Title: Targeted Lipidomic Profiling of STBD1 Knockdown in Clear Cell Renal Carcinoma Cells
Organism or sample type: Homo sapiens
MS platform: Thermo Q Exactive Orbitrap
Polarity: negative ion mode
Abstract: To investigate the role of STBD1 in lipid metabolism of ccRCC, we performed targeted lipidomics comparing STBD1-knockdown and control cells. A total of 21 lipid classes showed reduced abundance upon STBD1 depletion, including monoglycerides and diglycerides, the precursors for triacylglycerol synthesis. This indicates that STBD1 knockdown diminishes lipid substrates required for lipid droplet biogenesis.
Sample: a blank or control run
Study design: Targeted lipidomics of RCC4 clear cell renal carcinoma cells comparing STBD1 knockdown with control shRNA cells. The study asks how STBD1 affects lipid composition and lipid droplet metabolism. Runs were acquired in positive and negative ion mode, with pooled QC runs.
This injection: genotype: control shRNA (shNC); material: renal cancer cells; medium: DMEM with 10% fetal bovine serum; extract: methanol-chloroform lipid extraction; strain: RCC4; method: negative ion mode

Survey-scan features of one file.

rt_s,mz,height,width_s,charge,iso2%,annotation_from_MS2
510,778.4845,1.5e5,5,-,-,
510,694.4725,1.5e5,7,-,-,
510,920.5646,1.2e5,11,1,-,
512,908.6320,4.5e5,8,1,-,C47H90NO15-
512,976.6195,1.2e5,6,-,-,
513,749.5814,3.0e6,10,1,10,SM 34:0;O2; C39H81N2O6P [M+HCOO]-
513,817.5692,5.5e5,8,1,-,
513,773.5336,2.0e5,11,1,-,PG 36:2; C42H79O10P [M-H]-
513,878.5917,1.9e5,10,1,-,C48H84NO8P [M+HCOO]-
513,953.5431,1.5e5,10,1,-,
513,689.5592,1.4e5,8,-,-,
513,886.5596,1.3e5,8,-,-,
515,802.5606,2.6e6,20,1,13,PC 34:2; C42H80NO8P [M+HCOO]-
515,938.5359,2.2e5,21,1,17,
516,870.5476,4.2e5,21,1,17,
516,688.4923,3.9e5,12,1,10,
516,1006.5231,1.3e5,16,1,-,
518,722.5133,2.7e5,8,1,16,C41H74NO7P [M-H]-
520,887.5658,2.2e6,7,1,15,
520,738.5084,4.8e5,8,1,13,C41H74NO8P [M-H]-
520,955.5537,2.9e5,8,1,-,
520,849.5498,2.4e5,8,1,15,PI 35:1; C44H83O13P [M-H]-
521,875.5659,1.4e5,13,1,18,PI 37:2; C46H85O13P [M-H]-
521,964.5511,1.2e5,12,1,-,
523,828.5765,1.3e6,18,1,14,
523,714.5082,9.0e5,10,1,10,PE 34:2; C39H74NO8P [M-H]-
523,775.5500,3.4e5,16,-,-,
523,896.5638,2.4e5,10,1,17,
525,764.5221,1.1e6,8,1,12,
525,556.4947,1.7e5,7,-,-,
525,782.4957,1.6e5,8,1,-,
526,832.5097,2.3e5,7,1,23,
528,1173.7608,1.2e6,6,1,-,
528,836.5802,2.3e5,14,1,-,
528,790.5345,1.6e5,6,-,-,
528,734.5370,1.3e5,8,-,-,
530,855.5614,2.8e5,16,1,47,
531,797.6044,3.8e7,9,1,13,
531,865.5916,3.3e6,12,1,14,
531,1550.2084,6.9e5,8,1,52,
531,737.5844,5.8e5,9,1,17,
531,576.1539,2.5e5,6,-,-,
531,1178.1893,2.4e5,9,-,-,
531,574.9249,2.2e5,6,-,-,
531,789.5743,2.1e5,14,-,-,
531,849.5727,1.7e5,12,-,-,
531,814.5950,1.5e5,11,-,-,
531,923.5499,1.3e5,22,1,-,
533,575.5386,8.2e7,8,1,8,
533,746.5131,3.2e6,9,1,14,
533,796.5985,2.3e6,9,-,-,
533,1175.7747,1.0e6,8,1,39,
533,674.4554,5.9e5,9,1,-,
533,787.5751,5.8e5,12,-,-,
533,1068.0599,4.4e5,8,-,-,
533,434.7826,4.2e5,8,-,-,
533,1618.1954,2.9e5,9,1,-,
533,799.2410,2.8e5,8,-,-,
533,795.9693,2.6e5,8,-,-,
533,864.5852,2.4e5,12,-,-,
533,619.5644,2.3e5,8,-,-,
533,814.5010,2.3e5,9,1,-,
533,435.4423,2.3e5,8,-,-,
533,927.5631,1.9e5,12,-,-,
533,434.3799,1.5e5,8,-,-,
534,565.5098,7.8e6,9,1,27,
534,574.5325,5.9e6,8,-,-,
534,529.5327,2.5e6,8,1,-,
534,592.5289,1.4e6,9,1,-,
534,933.5790,9.5e5,17,1,17,
534,643.5260,6.5e5,9,1,-,
534,575.5857,6.4e5,8,-,-,
534,689.5161,5.5e5,9,1,-,
534,575.5763,5.0e5,6,-,-,
534,614.5497,4.6e5,9,1,-,
534,823.7158,2.1e5,6,-,-,
534,611.4577,1.9e5,9,-,-,
534,617.5486,1.6e5,8,-,-,
536,746.5789,2.8e6,8,1,10,C41H80NO10-
536,790.5610,8.0e5,13,1,19,
536,564.5033,6.0e5,8,-,-,
536,1001.5665,3.3e5,21,1,-,
536,812.5450,2.8e5,11,1,-,
536,568.4916,2.4e5,6,-,-,
536,609.4591,1.7e5,12,-,-,
536,664.4268,1.7e5,11,-,-,
536,1069.5534,1.4e5,22,-,-,
536,1687.1907,1.3e5,11,-,-,
537,740.5237,8.4e5,8,1,-,PE 36:3; C41H76NO8P [M-H]-
537,772.5287,7.5e5,10,1,43,
537,736.5498,6.9e5,10,1,22,C39H79NO9P-
537,858.5489,1.2e5,6,1,-,
539,913.5813,4.7e5,6,1,-,PI 40:4; C49H87O13P [M-H]-
539,854.5915,3.7e5,11,1,13,PC 38:4; C46H84NO8P [M+HCOO]-
539,808.5115,1.6e5,6,1,-,
541,887.5656,1.1e6,8,1,18,PI 38:3; C47H85O13P [M-H]-
541,598.5053,1.3e5,6,-,-,
542,816.5762,5.3e5,13,1,16,PC 35:2; C43H82NO8P [M+HCOO]-
544,764.5234,1.4e6,8,1,-,PE 38:5; C43H76NO8P [M-H]-
544,837.5496,6.1e5,8,1,13,PI 34:0; C43H83O13P [M-H]-
544,832.5115,2.4e5,6,1,-,
545,939.5972,1.8e5,8,1,22,
545,248.9601,1.3e5,31,-,-,
547,758.5790,1.9e5,8,1,-,
549,709.5519,3.0e6,8,1,9,
549,777.5395,5.2e5,8,1,9,
549,812.5813,3.1e5,13,1,-,C44H82NO7P [M+HCOO]-
549,845.5275,2.6e5,6,1,17,
549,708.5462,2.0e5,8,-,-,
549,913.5146,1.2e5,6,1,-,
550,762.5656,4.7e5,19,1,13,C41H81NO9P-
550,1067.5279,1.8e5,8,1,-,
552,863.5656,7.3e6,8,1,13,
552,931.5531,8.4e5,8,1,-,C46H85NaO15P-
552,672.4976,3.4e5,10,1,-,
552,999.5400,3.3e5,8,1,-,
552,838.5968,2.5e5,12,1,15,C46H84NO7P [M+HCOO]-
554,722.5132,4.8e6,8,1,13,C41H73NO7P-
554,790.5013,7.4e5,10,1,14,
554,858.4880,3.3e5,10,1,18,
554,926.4753,1.7e5,10,1,-,
555,878.5917,2.6e5,11,1,-,
555,766.5391,2.2e5,10,1,-,
555,901.5810,1.8e5,7,1,-,PI 39:3; C48H87O13P [M-H]-
557,748.5286,2.9e6,10,1,-,C43H75NO7P-
557,816.5168,5.3e5,10,1,-,
557,884.5041,2.2e5,10,1,-,
557,952.4911,1.2e5,8,1,-,
557,934.6474,1.2e5,7,1,-,
558,577.5547,2.7e5,6,1,-,
558,728.5240,2.7e5,10,1,10,
558,865.5913,1.7e5,8,-,-,
558,567.5257,1.7e5,5,-,-,
560,775.5974,3.8e5,10,1,12,SM 36:1;O2; C41H83N2O6P [M+HCOO]-
560,774.5444,2.6e5,8,-,-,
560,316.9479,1.3e5,26,-,-,
562,889.5815,8.8e5,10,1,16,PI 38:2; C47H87O13P [M-H]-
562,788.5804,3.2e5,15,1,-,
562,880.6070,2.7e5,11,1,19,PC 40:5; C48H86NO8P [M+HCOO]-
562,957.5699,1.5e5,8,1,-,C48H87NaO15P-
563,778.5607,3.2e6,10,1,13,
563,846.5478,5.8e5,8,1,13,
563,914.5355,2.5e5,8,1,-,
563,982.5224,1.2e5,8,1,-,
565,724.5286,7.7e5,8,1,15,
566,750.5431,8.7e5,10,1,11,C43H77NO7P-
566,698.5131,5.3e5,10,1,-,
566,1008.5379,2.3e5,23,-,-,
566,862.5355,2.2e5,16,-,-,
566,906.6234,2.0e5,10,1,-,PC 42:6; C50H88NO8P [M+HCOO]-
566,856.5347,1.5e5,11,1,-,
566,930.5228,1.2e5,18,1,35,
568,788.5450,4.2e6,11,1,42,
568,872.5636,2.4e6,15,1,14,
568,940.5506,6.9e5,18,1,17,
568,794.5474,5.4e5,13,1,36,
568,744.5548,3.3e5,10,1,-,
568,1632.1420,2.1e5,8,1,46,
568,803.5738,1.8e5,8,-,-,
568,804.4977,1.5e5,13,-,-,
568,1549.1264,1.4e5,6,1,-,
568,760.5289,1.4e5,10,1,69,C44H76NO7P [M-H]-
568,201.1446,1.3e5,10,-,-,
568,814.5603,1.2e5,24,-,-,PS 38:2; C44H82NO10P [M-H]-
568,934.5332,1.2e5,13,-,-,
570,804.5763,2.5e7,10,1,13,
570,1564.1526,4.0e5,10,1,49,
570,858.5277,1.8e5,8,1,-,
571,775.5494,6.5e5,11,1,19,PG 36:1; C42H81O10P [M-H]-
573,582.5104,1.5e7,6,1,8,C35H68NO5-
573,572.4816,2.5e6,6,1,28,
573,536.5044,5.3e5,6,1,-,
573,854.5915,4.5e5,11,1,-,PC 38:4; C46H84NO8P [M+HCOO]-
573,599.5008,4.2e5,8,1,-,
573,681.4273,2.6e5,6,1,-,
573,650.4978,2.3e5,6,1,-,
573,1590.1685,1.9e5,10,1,52,
573,1009.5430,1.2e5,21,-,-,
575,830.5920,1.0e7,11,1,14,PC 36:2; C44H84NO8P [M+HCOO]-
575,898.5793,1.2e6,15,1,17,
575,820.5630,2.5e5,13,1,49,
575,770.5700,2.2e5,11,1,-,C43H81NO8P-
575,838.6210,2.2e5,10,1,-,
575,206.9722,1.6e5,127,-,-,
575,1035.5581,1.2e5,15,-,-,
576,748.5285,1.7e6,8,1,-,C43H75NO7P-
576,889.5845,5.0e5,8,-,-,
576,816.5167,2.4e5,10,1,-,
576,774.5443,2.1e5,11,-,-,
576,802.5612,2.0e5,13,-,-,C43H82NO10P [M-H]-
578,966.5664,4.5e5,16,1,24,
578,888.5487,1.6e5,15,-,-,
578,814.5974,1.5e5,16,1,-,
579,1034.5540,2.1e5,15,-,-,
579,690.5081,2.0e5,8,1,-,C37H73NO8P-
581,840.5799,1.6e5,6,-,-,
581,877.5809,1.4e5,10,1,19,PI 37:1; C46H87O13P [M-H]-
583,772.5946,1.2e6,6,1,13,C43H82NO10-
583,608.5264,3.5e5,6,1,-,
583,762.5675,3.4e5,6,1,35,
583,598.4975,1.5e5,6,-,-,
583,818.5691,1.2e5,8,1,-,
584,724.5290,6.9e5,10,1,13,
584,792.5177,1.2e5,8,1,-,
586,716.5237,4.7e6,10,1,11,
586,784.5115,8.0e5,10,1,15,
586,852.4985,3.3e5,8,1,11,
586,915.5985,1.9e5,6,1,-,PI 40:3; C49H89O13P [M-H]-
586,920.4865,1.7e5,8,1,12,
586,777.6136,1.5e5,12,1,-,SM 36:0;O2; C41H85N2O6P [M+HCOO]-
588,1464.8944,7.4e5,6,1,45,
588,736.5284,1.7e5,8,1,-,
588,1532.8818,1.2e5,6,1,45,
588,686.5129,1.2e5,10,1,-,
589,766.5393,3.8e6,8,1,13,
589,834.5271,5.8e5,8,1,15,
589,902.5148,2.1e5,8,1,18,
591,742.5395,1.1e7,8,1,12,
591,810.5270,1.7e6,10,1,15,
591,792.5538,8.5e5,8,1,-,
591,878.5142,6.8e5,10,1,13,
591,946.5017,3.1e5,13,1,22,
591,1438.8787,3.1e5,6,1,44,
591,800.4984,2.2e5,10,1,44,
593,1014.4889,1.4e5,13,1,18,
593,860.5407,1.4e5,8,1,-,
593,868.4860,1.4e5,11,1,36,
594,1261.8150,6.2e5,7,1,34,
596,1235.7993,2.5e5,6,1,30,
598,584.5263,4.5e6,8,1,8,
598,574.4975,2.6e6,8,1,31,
598,601.5166,8.9e5,8,1,7,
598,698.5034,4.8e5,8,1,15,
598,581.5268,2.9e5,6,1,-,
598,620.4447,2.6e5,8,1,-,
598,618.4470,2.3e5,8,1,-,
598,571.4978,1.6e5,6,1,32,
599,762.5668,3.0e5,13,1,-,C41H81NO9P-
599,652.5136,2.8e5,8,1,-,
599,1464.8941,1.7e5,8,1,-,
602,774.5447,2.7e6,8,1,-,C45H77NO7P-
602,842.5320,5.9e5,8,1,-,
602,856.6075,3.5e5,15,1,14,PC 38:3; C46H86NO8P [M+HCOO]-
602,910.5196,2.8e5,8,1,18,
602,766.7079,2.7e5,10,1,33,
602,793.7268,1.5e5,10,1,-,
602,978.5071,1.3e5,8,1,-,
604,788.5817,4.7e5,13,1,-,
604,776.7366,1.9e5,10,1,16,
604,886.5803,1.4e5,15,1,35,
606,818.5926,6.9e5,13,1,14,
606,724.5292,2.4e5,10,1,-,
607,774.6098,5.4e5,7,1,13,C43H84NO10-
607,844.6077,3.3e5,13,1,13,PC 37:2; C45H86NO8P [M+HCOO]-
609,596.5264,2.9e5,7,1,-,
609,586.4976,2.2e5,7,1,-,
609,865.5811,1.9e5,8,1,19,PI 36:0; C45H87O13P [M-H]-
609,1466.9099,1.8e5,7,1,52,
611,764.5815,1.2e6,15,1,14,
611,891.5972,6.3e5,8,1,14,
611,832.5681,2.2e5,13,1,18,
612,584.5265,1.8e5,6,-,-,
612,574.4977,1.2e5,8,-,-,
614,1263.8305,1.6e5,8,1,-,
615,790.5971,2.3e6,16,1,13,
615,858.5841,4.3e5,15,1,16,
617,926.5719,2.0e5,13,1,21,
617,674.5133,1.7e5,10,1,-,C37H74NO7P [M-H]-
619,768.5550,5.9e5,8,1,18,
619,836.5424,1.6e5,8,1,-,
620,816.6130,4.1e5,24,1,11,C44H86NO7P [M+HCOO]-
620,840.6126,1.7e5,13,1,-,C46H86NO7P [M+HCOO]-
622,700.5289,6.1e6,8,1,-,C39H75NO7P-
622,768.5164,1.0e6,10,1,-,
622,730.5397,6.1e5,8,1,12,C40H78NO8P [M-H]-
622,836.5034,4.4e5,11,1,-,
622,904.4911,2.5e5,10,1,-,
622,1121.8867,1.9e5,8,1,25,
622,758.4873,1.5e5,10,1,33,
623,750.5445,3.9e6,10,1,12,C43H77NO7P-
623,818.5325,5.9e5,10,1,-,
623,886.5196,2.4e5,10,1,-,
623,756.5551,2.1e5,10,1,-,
625,776.5602,1.4e6,10,1,20,C45H80NO7P [M-H]-
625,726.5447,1.2e6,11,1,-,C41H77NO7P-
625,844.5478,2.5e5,8,1,21,
625,912.5353,1.5e5,8,1,-,
627,794.5325,2.4e5,11,1,-,
627,917.6124,2.0e5,8,1,13,PI 40:2; C49H91O13P [M-H]-
627,676.5290,1.3e5,8,1,-,
627,862.5189,1.2e5,10,1,-,
632,770.5317,2.2e5,11,1,14,
632,838.5189,1.2e5,10,1,-,
633,702.5443,1.1e6,11,1,11,
633,874.5794,2.8e5,11,1,12,
633,942.5665,1.2e5,13,1,21,
635,806.5921,1.3e6,11,1,12,
635,752.5601,9.3e5,8,1,9,
635,816.5762,2.8e5,15,1,-,PS 38:1; C44H84NO10P [M-H]-
635,728.5594,2.3e5,11,1,-,
635,820.5480,1.5e5,8,1,-,
635,842.5917,1.4e5,19,1,-,PS 40:2; C46H86NO10P [M-H]-
636,778.5751,4.1e5,10,1,18,
638,794.5711,1.9e5,6,1,-,C45H82NO8P [M-H]-
638,855.6598,1.5e5,11,1,18,SM 42:3;O2; C47H91N2O6P [M+HCOO]-
640,832.6079,7.6e6,11,1,15,
640,900.5952,1.4e6,13,1,16,
640,858.6232,1.1e6,13,1,17,PC 38:2; C46H88NO8P [M+HCOO]-
640,968.5823,6.3e5,13,1,17,
640,822.5795,2.8e5,13,1,34,
640,1036.5698,2.7e5,16,1,21,
640,768.5550,2.7e5,8,1,-,PE 38:3; C43H80NO8P [M-H]-
640,890.5669,1.9e5,13,1,42,
640,1104.5572,1.5e5,15,1,24,
640,958.5539,1.4e5,15,1,45,
641,926.6112,2.3e5,15,1,17,
645,610.5419,1.6e6,8,1,9,
645,820.5862,1.6e5,8,1,-,C47H84NO8P [M-H]-
645,802.5750,1.3e5,8,1,-,
646,600.5134,9.3e5,8,1,31,
646,627.5322,2.9e5,6,1,-,
649,718.5397,3.3e5,8,1,11,
651,826.6420,2.0e5,6,1,-,C47H88NO10-
653,1466.9102,1.2e6,6,1,37,
653,752.5601,5.2e5,10,1,13,C43H80NO7P [M-H]-
653,800.6262,4.9e5,8,1,15,C44H85NO8 [M+HCOO]-
653,1534.8969,1.9e5,8,1,44,
653,817.6164,1.6e5,8,1,-,
654,744.5555,1.1e7,8,1,12,
654,812.5429,2.0e6,8,1,13,
654,829.5330,1.4e5,8,1,-,
654,874.5135,1.2e5,8,1,-,
656,880.5303,8.8e5,10,1,14,
656,770.5709,8.7e5,10,1,13,PE 38:2; C43H82NO8P [M-H]-
656,948.5176,4.3e5,10,1,14,
656,802.5143,3.2e5,8,1,36,
656,714.5449,2.7e5,8,1,-,C40H78NO7P [M-H]-
656,1016.5045,2.2e5,10,1,13,
656,870.5017,1.9e5,10,1,33,
656,838.5582,1.6e5,10,1,-,
658,1263.8309,1.0e6,7,1,29,
658,1331.8182,2.4e5,8,1,-,
659,852.6578,2.8e5,7,1,18,C49H90NO10-
659,842.6283,2.3e5,8,1,34,
661,826.6423,1.2e5,8,-,-,
666,676.5566,3.8e5,8,1,11,
671,612.5580,5.0e5,8,1,9,
671,602.5294,4.3e5,8,1,29,
671,609.5584,2.9e5,7,1,-,
671,599.5298,1.9e5,7,1,29,
671,629.5483,1.6e5,7,1,-,
671,723.5359,1.5e5,7,1,-,
671,626.5486,1.2e5,7,1,-,
672,1178.7790,6.5e5,7,1,25,C61H112NO20-
672,1246.7661,1.9e5,7,1,33,
672,1468.9272,1.7e5,7,1,38,
672,1168.7502,1.3e5,7,1,59,
674,752.5608,1.8e5,10,1,-,C43H80NO7P [M-H]-
676,802.6426,2.7e5,8,1,-,C45H88NO10-
676,1152.7634,1.8e5,7,1,24,
676,828.6584,1.6e5,7,1,17,
676,816.6132,1.3e5,20,1,-,C44H86NO7P [M+HCOO]-
677,1265.8472,1.3e5,7,1,35,
679,804.5926,4.2e5,8,1,-,
684,792.6134,5.1e5,21,1,-,
684,840.6579,1.7e5,8,1,21,C48H90NO10-
685,702.5450,2.1e5,8,1,-,C39H78NO7P [M-H]-
685,886.6161,1.3e5,18,1,16,
689,1016.7260,1.1e6,8,1,21,C55H102NO15-
689,818.6289,5.9e5,18,1,14,
689,1084.7130,3.9e5,7,1,21,
689,1006.6970,2.7e5,7,1,42,
689,754.5762,1.3e5,21,1,-,C43H82NO7P [M-H]-
689,1152.7009,1.3e5,7,1,-,
690,728.5606,2.9e6,10,1,-,C41H79NO7P-
690,796.5483,5.9e5,10,1,-,
690,864.5354,3.2e5,10,1,-,
690,932.5226,1.7e5,10,1,-,
690,806.6088,1.3e5,8,1,28,
692,990.7102,4.8e5,8,1,18,C53H100NO15-
692,1058.6973,1.4e5,8,1,-,
695,657.5126,3.6e5,8,1,9,
695,1180.7943,1.6e5,8,1,35,
697,704.5603,2.1e5,10,1,13,
698,857.6761,8.8e5,11,1,16,SM 42:2;O2; C47H93N2O6P [M+HCOO]-
698,925.6635,2.3e5,11,1,17,
700,844.6082,2.4e5,16,1,17,PS 40:1; C46H88NO10P [M-H]-
700,683.5283,1.9e5,8,1,-,
700,798.5636,1.8e5,11,1,14,
702,730.5761,8.6e5,11,1,10,C41H81NO7P-
702,831.6609,3.0e5,13,1,13,
703,834.6233,1.2e5,14,1,-,PC 36:0; C44H88NO8P [M+HCOO]-
706,860.6393,2.3e5,18,1,19,PC 38:1; C46H90NO8P [M+HCOO]-
708,886.6550,1.2e5,21,1,23,PC 40:2; C48H92NO8P [M+HCOO]-
711,1018.7415,2.9e5,8,1,23,
713,664.5894,2.5e5,8,1,-,
713,654.5605,2.1e5,8,-,-,
715,922.6609,1.0e6,8,1,18,
715,638.5734,4.1e5,8,1,10,
715,628.5447,3.4e5,8,1,30,
